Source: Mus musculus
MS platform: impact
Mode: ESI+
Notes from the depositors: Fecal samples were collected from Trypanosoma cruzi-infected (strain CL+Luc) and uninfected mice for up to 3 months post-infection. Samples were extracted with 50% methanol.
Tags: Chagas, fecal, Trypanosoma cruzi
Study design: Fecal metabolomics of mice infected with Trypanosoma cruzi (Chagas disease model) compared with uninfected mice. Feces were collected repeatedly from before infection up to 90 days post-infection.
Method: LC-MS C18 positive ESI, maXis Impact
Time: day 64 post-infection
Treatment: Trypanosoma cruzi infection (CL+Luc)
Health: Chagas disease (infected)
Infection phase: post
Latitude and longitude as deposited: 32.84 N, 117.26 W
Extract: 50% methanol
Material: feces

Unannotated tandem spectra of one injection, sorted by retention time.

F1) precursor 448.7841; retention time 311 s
124.080 664
140.111 485
159.120 156
253.195 270
355.266 316
411.222 93
429.233 302
430.236 95
446.267 260
447.244 999

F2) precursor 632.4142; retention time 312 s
355.265 574
356.269 155
373.275 193
429.231 110
447.242 364
448.246 121
465.253 291
466.257 91
536.235 76
632.412 999

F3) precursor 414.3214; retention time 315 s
85.033 586
107.091 162
119.091 191
144.107 201
146.103 139
147.121 217
161.136 138
185.137 142
221.154 188
414.325 999

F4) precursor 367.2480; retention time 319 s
72.084 39
107.092 44
119.092 42
147.122 65
159.121 45
349.326 42
351.185 48
365.233 114
365.274 56
367.248 999

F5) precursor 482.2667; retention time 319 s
176.110 125
188.147 35
241.158 46
289.194 115
317.182 211
318.186 38
335.192 999
336.196 143
353.202 648
354.206 133

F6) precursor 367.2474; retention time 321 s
119.090 54
145.105 44
171.119 49
229.119 47
332.300 108
349.327 55
350.309 177
365.233 144
365.270 67
367.248 999

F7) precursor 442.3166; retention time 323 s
85.033 77
135.120 70
144.106 75
263.202 135
317.182 210
335.192 999
336.193 215
353.202 645
354.203 114
442.317 299

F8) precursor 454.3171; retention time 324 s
85.033 298
95.091 71
133.105 117
144.105 82
145.105 75
147.119 77
149.137 75
159.120 98
275.204 182
454.319 999

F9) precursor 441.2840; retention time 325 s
85.034 71
133.104 58
149.099 64
317.180 228
335.191 932
336.193 78
353.202 503
354.207 105
439.267 76
441.284 999

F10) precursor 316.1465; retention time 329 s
124.081 170
180.106 999
181.106 88
196.068 77
204.035 121
222.047 262
224.061 90
240.057 332
242.074 124
258.070 133

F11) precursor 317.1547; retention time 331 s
124.080 96
180.105 999
181.109 96
204.037 101
206.051 118
222.048 182
224.062 200
240.056 309
242.073 180
258.067 97

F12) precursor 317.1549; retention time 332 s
124.080 128
180.105 999
181.109 160
204.035 107
206.053 96
222.047 206
224.062 156
240.056 352
242.073 157
258.068 129

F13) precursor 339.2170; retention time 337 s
180.106 999
181.108 91
206.052 118
222.047 124
224.064 231
228.051 257
240.056 136
242.072 265
282.031 65
339.217 293

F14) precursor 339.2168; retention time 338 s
180.105 999
181.108 92
206.051 140
222.050 80
224.062 190
228.051 282
240.057 198
242.074 301
282.035 82
339.217 284

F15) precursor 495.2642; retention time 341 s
85.033 426
123.048 754
124.052 60
144.105 130
305.250 230
333.244 999
334.247 232
431.249 76
435.275 229
436.278 68

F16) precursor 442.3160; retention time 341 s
85.034 779
121.105 181
133.105 141
144.106 274
147.121 166
149.100 137
213.167 115
231.176 133
249.187 379
442.319 999

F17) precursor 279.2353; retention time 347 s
81.076 439
95.090 460
107.091 539
109.107 446
119.090 366
147.120 389
170.082 511
177.091 454
225.137 999
271.125 425

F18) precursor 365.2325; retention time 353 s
85.034 47
105.075 49
109.107 70
123.050 93
173.137 55
228.053 67
347.222 101
348.292 89
363.252 999
365.234 394

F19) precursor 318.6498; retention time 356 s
133.105 168
202.022 171
210.047 148
220.032 191
238.042 319
246.012 170
256.054 341
264.023 406
282.032 999
300.043 190

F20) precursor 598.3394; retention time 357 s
162.059 999
163.063 120
180.106 127
190.054 525
208.064 885
209.067 115
337.256 88
355.266 614
356.269 175
462.270 96

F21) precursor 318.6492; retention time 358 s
202.024 140
220.032 190
238.042 240
239.183 125
246.010 195
254.035 146
256.051 356
264.021 505
282.032 999
300.040 167

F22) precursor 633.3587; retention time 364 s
85.034 119
130.091 96
144.106 123
183.067 56
274.113 73
411.258 59
536.238 78
563.378 392
564.378 67
633.359 999

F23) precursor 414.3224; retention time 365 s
95.090 579
109.106 435
123.121 318
135.121 213
147.120 226
193.199 293
211.208 341
335.193 306
357.281 401
414.324 999

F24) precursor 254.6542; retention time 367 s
91.059 583
93.075 636
95.090 540
105.075 660
107.090 804
119.090 545
170.082 832
177.089 524
197.106 645
225.134 999

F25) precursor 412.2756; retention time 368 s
135.121 130
147.121 157
149.138 110
161.135 134
163.152 106
215.183 154
221.156 99
247.173 140
357.281 999
358.284 254

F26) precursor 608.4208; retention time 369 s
357.281 999
358.285 279
413.239 43
431.248 176
432.252 44
447.243 91
449.259 408
450.263 120
467.270 171
468.273 52

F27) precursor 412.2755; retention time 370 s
95.091 171
119.090 131
135.122 162
147.121 179
149.137 162
161.135 163
215.183 140
247.172 148
357.281 999
358.286 216

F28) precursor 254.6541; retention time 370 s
91.060 523
93.075 553
95.090 627
107.090 999
109.107 671
130.051 709
170.081 526
177.090 518
217.079 583
225.136 972

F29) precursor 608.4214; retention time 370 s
357.281 999
358.285 285
413.238 54
431.248 161
432.252 49
447.243 100
449.259 472
450.261 121
467.268 186
468.272 67

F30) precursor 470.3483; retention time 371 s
85.033 385
121.105 132
135.121 149
144.106 121
147.120 63
277.219 337
278.221 75
361.240 73
379.249 121
470.349 999

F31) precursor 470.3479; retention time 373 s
85.034 450
107.090 70
121.106 122
135.121 156
144.105 153
277.218 289
278.221 82
361.238 73
379.250 102
470.348 999

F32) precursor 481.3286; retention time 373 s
299.261 39
306.283 69
307.287 27
313.215 26
397.271 70
437.263 77
438.269 21
449.255 33
450.261 34
481.329 999

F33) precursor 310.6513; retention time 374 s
123.049 322
186.027 163
202.020 130
220.032 279
222.047 226
230.016 141
238.042 381
240.057 260
248.027 618
266.036 999

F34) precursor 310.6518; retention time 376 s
123.049 246
186.027 170
202.022 193
220.032 342
222.048 214
230.015 211
238.042 462
240.057 318
248.026 533
266.037 999

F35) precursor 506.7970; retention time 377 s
230.017 197
248.028 284
266.037 927
311.155 152
355.267 999
357.279 466
429.231 159
447.243 145
449.259 220
465.254 125

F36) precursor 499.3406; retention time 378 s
333.243 65
367.217 18
368.224 22
386.230 22
461.294 73
461.792 51
479.312 19
497.321 517
497.805 134
499.341 999

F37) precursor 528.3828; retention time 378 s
135.122 55
142.031 999
147.121 30
149.136 41
248.027 38
255.218 29
266.039 30
367.340 51
411.192 49
429.212 81

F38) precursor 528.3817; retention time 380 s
109.105 39
123.122 29
142.031 999
159.121 33
175.153 31
203.182 29
367.334 59
411.190 38
429.201 56
526.332 35

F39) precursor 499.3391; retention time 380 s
135.120 23
333.244 54
357.286 25
433.275 30
461.292 166
461.798 61
496.303 46
497.312 722
497.807 232
499.340 999

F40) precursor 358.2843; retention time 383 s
95.090 633
107.090 816
109.105 721
121.105 786
133.105 932
135.121 877
147.121 864
149.136 770
161.137 647
215.182 999

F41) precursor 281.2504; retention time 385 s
95.090 232
104.112 580
112.996 259
125.004 382
136.935 408
154.945 325
180.961 275
184.077 999
198.970 339
216.983 253

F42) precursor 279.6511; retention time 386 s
86.101 372
104.111 528
112.996 260
125.006 312
131.007 260
136.935 306
184.077 999
198.971 343
216.981 440
225.135 266

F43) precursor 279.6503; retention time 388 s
81.076 309
93.076 370
95.091 465
104.112 658
136.934 346
154.946 295
172.956 352
180.961 301
184.076 999
198.971 312

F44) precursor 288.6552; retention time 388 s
133.107 55
163.040 46
218.062 131
233.084 999
234.089 134

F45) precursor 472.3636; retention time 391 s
85.033 410
121.106 139
161.136 163
251.241 137
315.256 349
316.259 153
381.269 139
469.333 206
470.342 221
472.365 999

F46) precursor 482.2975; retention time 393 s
131.074 96
149.099 67
308.297 163
397.271 84
446.286 318
446.786 152
463.282 71
479.283 72
480.298 67
482.298 999

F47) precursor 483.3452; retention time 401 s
95.090 12
128.074 14
149.103 12
161.139 13
308.296 15
313.279 20
446.284 15
463.289 13
481.329 136
483.347 999

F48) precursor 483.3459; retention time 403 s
97.104 10
308.301 12
313.272 10
333.246 11
339.291 19
340.296 12
446.290 10
480.275 16
481.326 139
483.346 999

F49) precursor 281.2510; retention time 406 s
79.061 309
81.076 604
83.091 376
93.075 366
95.091 999
107.090 389
109.106 520
121.106 459
133.106 390
135.121 337

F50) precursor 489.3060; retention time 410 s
98.990 62
131.072 61
155.013 70
165.097 62
314.282 61
453.296 195
453.803 89
454.298 52
487.375 202
489.306 999

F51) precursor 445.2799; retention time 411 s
149.101 198
150.106 83
159.123 81
194.110 117
201.100 209
230.123 81
409.270 333
409.771 106
411.329 94
445.280 999

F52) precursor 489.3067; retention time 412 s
131.077 35
155.016 73
314.282 50
453.297 90
453.794 55
454.299 28
486.369 35
487.300 50
487.367 107
489.306 999

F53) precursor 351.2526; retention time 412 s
81.075 44
117.076 34
121.034 40
123.048 200
179.038 34
196.065 33
335.197 45
337.207 48
349.235 317
351.253 999

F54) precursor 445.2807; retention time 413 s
95.090 110
120.085 132
149.100 269
189.130 126
201.101 259
230.120 112
409.268 219
409.775 120
425.347 112
445.281 999

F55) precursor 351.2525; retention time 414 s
109.105 75
121.034 62
123.048 262
135.122 52
150.058 53
161.136 54
335.181 57
337.207 133
349.239 284
351.251 999

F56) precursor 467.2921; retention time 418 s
98.989 140
149.098 46
155.015 342
292.300 66
337.205 50
427.280 109
428.288 58
438.294 81
465.298 147
467.294 999

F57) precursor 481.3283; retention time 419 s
109.106 34
165.096 47
184.078 41
187.041 36
224.096 40
313.275 44
317.251 111
479.284 45
479.307 44
481.329 999

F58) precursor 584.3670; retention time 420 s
103.080 49
131.074 162
201.100 28
214.051 46
519.333 20
548.355 319
548.853 209
549.362 51
549.857 24
584.367 999

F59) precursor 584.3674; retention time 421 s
103.080 20
131.075 106
146.065 25
201.101 22
230.121 27
242.292 25
548.357 314
548.857 161
549.366 64
584.367 999

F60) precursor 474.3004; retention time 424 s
131.075 62
133.104 46
149.099 53
165.096 94
201.102 68
230.120 55
438.290 297
438.792 194
439.292 46
474.301 999
